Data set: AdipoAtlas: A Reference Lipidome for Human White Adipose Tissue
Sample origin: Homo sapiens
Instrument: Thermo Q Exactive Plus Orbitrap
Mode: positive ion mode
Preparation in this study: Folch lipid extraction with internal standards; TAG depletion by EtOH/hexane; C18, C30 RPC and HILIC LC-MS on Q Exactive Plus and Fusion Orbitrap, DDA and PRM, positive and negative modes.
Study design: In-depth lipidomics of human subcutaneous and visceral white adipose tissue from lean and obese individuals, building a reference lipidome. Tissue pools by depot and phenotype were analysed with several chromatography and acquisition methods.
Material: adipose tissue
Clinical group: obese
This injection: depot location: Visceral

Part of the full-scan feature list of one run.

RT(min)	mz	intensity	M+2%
0.61	401.342	4.4e6	-
0.62	462.394	9.0e6	-
0.62	860.604	7.3e6	-
0.62	299.121	4.3e6	-
0.62	440.410	3.3e6	-
0.62	433.331	2.9e6	-
0.63	382.368	8.9e7	3
0.63	267.172	2.9e7	-
0.63	663.454	1.1e7	14
0.63	556.530	1.0e7	-
0.63	538.520	7.5e6	-
0.63	391.284	7.1e6	-
0.63	460.269	6.5e6	-
0.63	680.480	4.8e6	-
0.63	181.029	4.4e6	-
0.63	648.629	4.3e6	-
0.63	646.613	4.1e6	-
0.63	520.509	2.9e6	-
0.63	518.457	2.7e6	-
0.63	447.383	2.4e6	-
0.63	279.159	1.1e8	-
0.63	428.410	3.3e7	5
0.63	444.405	2.9e7	-
0.63	484.473	2.3e7	6
0.63	584.525	8.3e6	-
0.63	464.446	7.4e6	-
0.63	415.357	4.3e6	-
0.63	575.504	3.7e6	-
0.63	339.289	2.9e6	-
0.63	281.138	2.5e6	-
0.63	226.180	2.5e6	-
0.63	446.376	2.4e6	-
0.64	610.541	1.7e7	-
0.64	482.457	1.6e7	-
0.64	638.572	8.6e6	15
0.64	568.530	6.6e6	-
0.64	641.582	6.5e6	-
0.64	247.227	5.0e6	-
0.64	327.008	4.9e6	-
0.64	608.525	3.8e6	-
0.64	313.274	2.9e6	-
0.64	463.378	2.9e6	-
0.65	430.381	3.4e7	-
0.65	876.802	2.9e7	16
0.65	874.786	2.9e7	-
0.65	848.771	2.2e7	-
0.65	433.242	1.9e7	-
0.65	612.557	1.4e7	-
0.65	846.755	1.2e7	-
0.65	872.770	1.1e7	-
0.65	820.739	1.0e7	-
0.65	822.755	9.4e6	13
0.65	636.556	7.2e6	-
0.65	550.520	5.3e6	-
0.65	794.724	4.9e6	-
0.65	898.786	4.7e6	-
0.65	165.091	4.7e6	-
0.65	150.027	4.4e6	-
0.65	163.075	4.1e6	-
0.65	818.723	4.0e6	-
0.65	582.510	3.9e6	-
0.65	549.488	3.4e6	-
0.65	275.258	3.3e6	-
0.65	227.212	3.2e6	-
0.65	792.708	3.0e6	-
0.65	634.541	3.0e6	-
0.65	539.523	2.7e6	-
0.65	870.755	2.6e6	-
0.65	165.051	2.4e6	-
0.66	228.196	5.8e7	-
0.66	294.228	3.9e7	-
0.66	277.201	3.4e7	3
0.66	205.086	3.1e7	-
0.66	171.138	2.3e7	-
0.66	416.215	1.7e7	-
0.66	902.818	1.3e7	25
0.66	850.787	9.9e6	-
0.66	900.802	9.6e6	-
0.66	309.206	7.8e6	-
0.66	577.519	5.1e6	-
0.66	250.119	4.6e6	-
0.66	239.085	4.5e6	-
0.66	221.117	4.4e6	-
0.66	599.390	3.6e6	-
0.66	585.529	3.6e6	-
0.66	193.159	3.2e6	-
0.66	556.494	2.8e6	-
0.66	844.739	2.7e6	-
0.66	155.107	2.5e6	-
0.66	167.107	2.4e6	-
0.66	209.154	2.4e6	-
0.67	212.020	1.1e7	-
0.67	270.243	5.2e6	-
0.67	336.326	4.3e6	-
0.67	256.227	2.9e6	-
0.67	237.185	2.4e6	-
0.68	280.163	1.9e7	-
0.68	294.207	1.5e7	-
0.68	431.385	1.4e7	-
0.68	165.048	1.0e7	-
0.68	211.109	6.1e6	-
0.68	233.175	4.9e6	-
0.68	336.311	4.6e6	-
0.68	211.169	4.4e6	-
0.68	219.174	4.2e6	-
0.68	306.300	4.0e6	-
0.68	289.274	3.8e6	-
0.68	310.311	3.0e6	-
0.68	227.201	2.8e6	-
0.68	403.233	2.8e6	-
0.68	291.253	2.6e6	-
0.68	366.321	2.6e6	-
0.68	404.350	2.4e6	-
0.69	338.342	9.9e7	3
0.69	415.212	6.9e7	-
0.69	432.238	6.5e7	-
0.69	385.346	6.5e6	-
0.69	901.805	6.4e6	-
0.69	436.296	5.8e6	-
0.69	295.231	5.6e6	-
0.69	851.790	5.4e6	-
0.69	207.075	4.7e6	-
0.69	329.005	4.6e6	-
0.69	437.194	4.4e6	-
0.69	485.359	4.1e6	-
0.69	536.504	3.3e6	-
0.69	806.562	3.3e6	-
0.69	225.069	3.1e6	-
0.69	352.321	3.1e6	-
0.69	466.374	2.9e6	-
0.69	473.265	2.8e6	-
0.69	446.275	2.7e6	-
0.69	244.191	2.7e6	-
0.69	323.222	2.7e6	-
0.69	319.284	2.7e6	-
0.69	675.676	2.6e6	-
0.69	795.727	2.5e6	-
0.69	422.348	2.4e6	-
0.69	324.290	2.4e6	-
0.69	378.322	2.4e6	-
0.69	286.144	7.6e6	-
0.69	198.185	7.0e6	-
0.69	268.175	4.6e6	-
0.69	330.264	2.7e6	-
0.69	249.206	2.4e6	-
0.69	306.243	2.4e6	-
0.70	299.183	1.0e7	-
0.70	301.141	7.9e6	-
0.70	350.327	5.5e6	-
0.70	183.102	4.5e6	-
0.70	239.128	2.8e6	-
0.70	352.306	2.5e6	-
0.71	205.080	1.0e8	-
0.71	207.159	5.4e7	-
0.71	316.212	3.8e7	-
0.71	224.186	1.8e7	-
0.71	438.343	6.9e6	-
0.71	251.185	6.7e6	-
0.71	394.353	6.6e6	-
0.71	380.337	6.6e6	-
0.71	394.316	6.4e6	-
0.71	227.164	4.5e6	-
0.71	308.280	4.1e6	-
0.71	350.290	4.0e6	-
0.71	346.223	3.6e6	-
0.71	219.095	3.6e6	-
0.71	179.091	3.1e6	-
0.71	164.040	2.9e6	-
0.71	240.144	2.5e6	-
0.71	450.379	2.5e6	-
0.72	235.181	7.2e7	-
0.72	179.064	6.2e6	-
0.72	229.141	5.7e6	-
0.73	157.975	1.4e7	-
0.73	223.118	5.7e6	-
0.73	159.970	5.3e6	-
0.76	214.180	8.8e6	-
0.76	424.363	7.3e6	-
0.76	438.379	6.3e6	-
0.76	482.369	6.2e6	-
0.76	410.348	3.5e6	-
0.76	173.107	1.1e7	-
0.76	216.113	8.7e6	-
0.76	193.144	4.0e6	-
0.77	172.072	1.1e7	-
0.77	275.212	7.4e6	-
0.77	216.196	4.7e6	-
0.78	312.290	4.5e7	2
0.78	298.274	2.1e7	-
0.78	312.202	9.4e6	-
0.78	468.390	9.2e6	-
0.78	482.405	9.1e6	-
0.78	454.374	4.9e6	-
0.78	330.300	3.6e6	-
0.78	288.253	3.3e6	-
0.78	554.427	2.7e6	-
0.79	526.395	7.5e6	-
0.79	209.138	6.2e6	-
0.79	440.359	4.2e6	-
0.79	355.213	3.9e6	-
